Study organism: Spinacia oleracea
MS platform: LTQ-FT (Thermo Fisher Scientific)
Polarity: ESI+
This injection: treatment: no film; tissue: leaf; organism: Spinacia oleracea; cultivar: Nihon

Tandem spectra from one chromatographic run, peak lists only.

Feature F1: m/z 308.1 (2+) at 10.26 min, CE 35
strong (>30%): 130.1 179.0 242.8 275.7 298.7 355.1 484.1
medium (5-30%): 131.2 162.2 233.0 243.9 269.5 270.3 276.6 299.7 356.1 357.1 380.9 409.2 485.0 486.1 538.1

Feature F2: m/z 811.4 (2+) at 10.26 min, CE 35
strong (>30%): 666.0 679.7 680.4 736.3 737.0 1164.5
medium (5-30%): 308.2 666.9 722.6 727.6 728.4 788.0 788.9 793.0 793.9 994.4 1065.3 1066.4 1165.5 1166.5 1221.4 1222.5

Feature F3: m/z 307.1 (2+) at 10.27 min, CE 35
strong (>30%): 130.1 269.7 275.6 298.5 355.1 484.1
medium (5-30%): 242.7 299.2 381.0 409.0 538.1
weak (<5%): 179.1 231.2 276.4 356.1 466.1 485.0

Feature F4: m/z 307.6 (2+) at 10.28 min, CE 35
strong (>30%): 130.1 269.6 275.7 298.7 355.1 484.0
medium (5-30%): 242.5 243.2 356.1 381.0 409.1 485.2 538.1
weak (<5%): 131.2 162.0 179.0 244.1 260.9 270.2 280.1 466.2 539.2

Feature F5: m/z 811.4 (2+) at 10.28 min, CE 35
strong (>30%): 680.0 736.6
medium (5-30%): 666.0 666.9 680.9 722.6 727.7 737.4 788.1 793.2 994.4 1065.4 1066.4 1164.4 1165.4 1221.4 1222.5
weak (<5%): 308.2 723.4 793.9 995.4 1166.5

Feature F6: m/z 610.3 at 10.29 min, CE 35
strong (>30%): 397.2 448.2
medium (5-30%): 195.1 236.2 365.2 366.2 368.2 398.2 436.0 449.2 577.2 578.3
weak (<5%): 174.1 192.1 224.3 336.2 348.3 413.3 434.1 437.2 591.4 592.3

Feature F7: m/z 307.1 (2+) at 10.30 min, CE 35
strong (>30%): 130.1 269.6 275.6 298.6 355.1 484.1
medium (5-30%): 242.6 380.9 409.2 538.2
weak (<5%): 179.1 231.1 243.2 246.6 260.8 299.2 356.2 466.0

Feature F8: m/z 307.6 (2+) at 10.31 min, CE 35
strong (>30%): 130.1 242.7 275.7 298.7 355.1 484.0
medium (5-30%): 179.1 269.7 356.1 409.1 485.1 538.1
weak (<5%): 131.2 231.1 244.0 260.7 381.1 410.3 466.2 539.1

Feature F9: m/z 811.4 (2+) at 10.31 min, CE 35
strong (>30%): 679.8 680.4 736.6
medium (5-30%): 666.1 722.6 723.5 728.0 737.5 787.8 788.4 793.6 1065.4 1066.4 1164.5 1165.5 1166.5 1221.5 1222.4
weak (<5%): 667.0 994.4 995.4 1223.5

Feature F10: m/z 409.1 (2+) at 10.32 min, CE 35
strong (>30%): 231.1 390.9
medium (5-30%): 275.0 319.0 347.0 362.9 373.0
weak (<5%): 199.1 307.1 344.9 379.0

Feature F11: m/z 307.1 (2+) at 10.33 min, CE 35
strong (>30%): 130.1 242.6 269.6 275.6 298.6 355.1 484.1
medium (5-30%): 381.0 409.0 538.0
weak (<5%): 178.9 231.1 260.8 356.1 466.0

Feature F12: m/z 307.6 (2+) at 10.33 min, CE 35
strong (>30%): 130.1 275.7 298.6 355.1 484.1
medium (5-30%): 179.1 242.7 269.6 270.2 356.1 381.0 409.1 485.0 538.1
weak (<5%): 131.1 244.1 280.0 289.9 466.1 539.2

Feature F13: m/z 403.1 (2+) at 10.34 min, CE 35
strong (>30%): 198.1 199.1 240.2 323.0 384.4 385.3 386.1
medium (5-30%): 138.8 153.0 154.2 174.1 223.0 231.4 241.4 244.4 270.1 276.2 283.5 284.4 299.1 497.5 638.0

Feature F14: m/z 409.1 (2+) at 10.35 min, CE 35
strong (>30%): 391.0
medium (5-30%): 231.1 319.0 347.0 363.0 373.0
weak (<5%): 199.2 275.1 344.9

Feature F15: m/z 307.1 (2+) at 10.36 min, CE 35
strong (>30%): 130.1 269.7 275.6 298.5 355.1 484.0
medium (5-30%): 242.6 299.2 381.0 409.2 538.2
weak (<5%): 179.1 231.1 260.5 356.0 466.1 485.1

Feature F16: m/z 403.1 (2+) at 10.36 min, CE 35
strong (>30%): 199.3 240.1 296.7 329.0 385.0 386.2
medium (5-30%): 137.2 138.1 168.0 187.1 198.2 203.2 227.0 230.3 244.3 253.1 267.2 310.9 328.3 358.9 374.2 384.0

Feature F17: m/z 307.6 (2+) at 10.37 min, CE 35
strong (>30%): 130.1 242.7 269.7 275.6 298.7 355.1 484.1
medium (5-30%): 356.1 381.0 409.1 485.1 538.0
weak (<5%): 131.1 179.1 244.1 260.8 280.1 466.1 539.1

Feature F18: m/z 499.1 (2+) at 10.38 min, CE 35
strong (>30%): 147.0 337.1 349.2 353.3 370.2 450.9
medium (5-30%): 200.1 211.2 343.1 385.0 423.4 481.4 612.9

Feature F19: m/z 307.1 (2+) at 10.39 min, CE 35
strong (>30%): 130.1 275.6 298.6 355.1 484.1
medium (5-30%): 242.7 269.6 299.2 356.1 381.0 409.1 538.1
weak (<5%): 231.1 246.6 260.9 290.1 466.2

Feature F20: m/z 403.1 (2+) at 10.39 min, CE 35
strong (>30%): 186.3 199.3 240.3 253.4 269.1
medium (5-30%): 120.2 169.1 181.0 182.2 218.0 244.0 270.1 314.1 329.0 340.8 345.3 352.1 358.6 359.5 365.4 384.7 386.9

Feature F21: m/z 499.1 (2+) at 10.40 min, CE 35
strong (>30%): 308.4 348.6 399.2
medium (5-30%): 391.2 480.5

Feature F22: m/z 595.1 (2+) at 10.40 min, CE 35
strong (>30%): 383.2 434.2 466.1 516.4 576.9
medium (5-30%): 195.1 210.4 255.9 322.3 337.0 350.3 352.1 354.1 365.2 368.4 380.2 381.2 382.1 397.2 422.4 520.6 563.4

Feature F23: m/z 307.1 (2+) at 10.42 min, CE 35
strong (>30%): 130.1 242.7 269.6 275.7 298.6 355.1 484.1
medium (5-30%): 381.0 409.2 538.1
weak (<5%): 179.1 231.1 356.2 485.0

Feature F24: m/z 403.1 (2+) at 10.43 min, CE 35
strong (>30%): 158.4 195.0 199.2 359.4 375.3 385.1
medium (5-30%): 175.2 178.9 181.0 181.9 240.1 271.2 280.2 297.0 340.8 367.2 373.0 384.5 386.3

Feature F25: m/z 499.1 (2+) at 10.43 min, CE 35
strong (>30%): 241.1 324.0 351.9 395.1 480.9 510.6
medium (5-30%): 152.0 373.0 383.3 698.0

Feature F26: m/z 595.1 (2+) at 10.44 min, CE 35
strong (>30%): 195.2 368.2 382.4 383.3 422.1 434.2 563.2 577.4 579.2
medium (5-30%): 213.3 236.3 253.1 256.4 288.1 316.2 317.3 327.0 334.3 348.3 366.2 381.0 502.5

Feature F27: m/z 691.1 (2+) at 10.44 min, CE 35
strong (>30%): 480.8 560.6 672.4 1039.0 1166.4

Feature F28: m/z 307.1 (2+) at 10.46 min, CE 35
strong (>30%): 130.1 242.7 269.6 275.6 298.5 355.0 484.1
medium (5-30%): 381.0 409.1 538.2
weak (<5%): 231.2 299.1 356.0 466.1

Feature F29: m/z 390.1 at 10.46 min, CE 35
strong (>30%): 198.2
medium (5-30%): 135.1 152.2 181.1 197.6 307.9 371.3
weak (<5%): 139.3 159.3

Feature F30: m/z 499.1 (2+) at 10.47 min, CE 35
strong (>30%): 284.2 307.2 340.8 395.6 809.3
medium (5-30%): 169.2 198.4 221.3 423.3 484.8
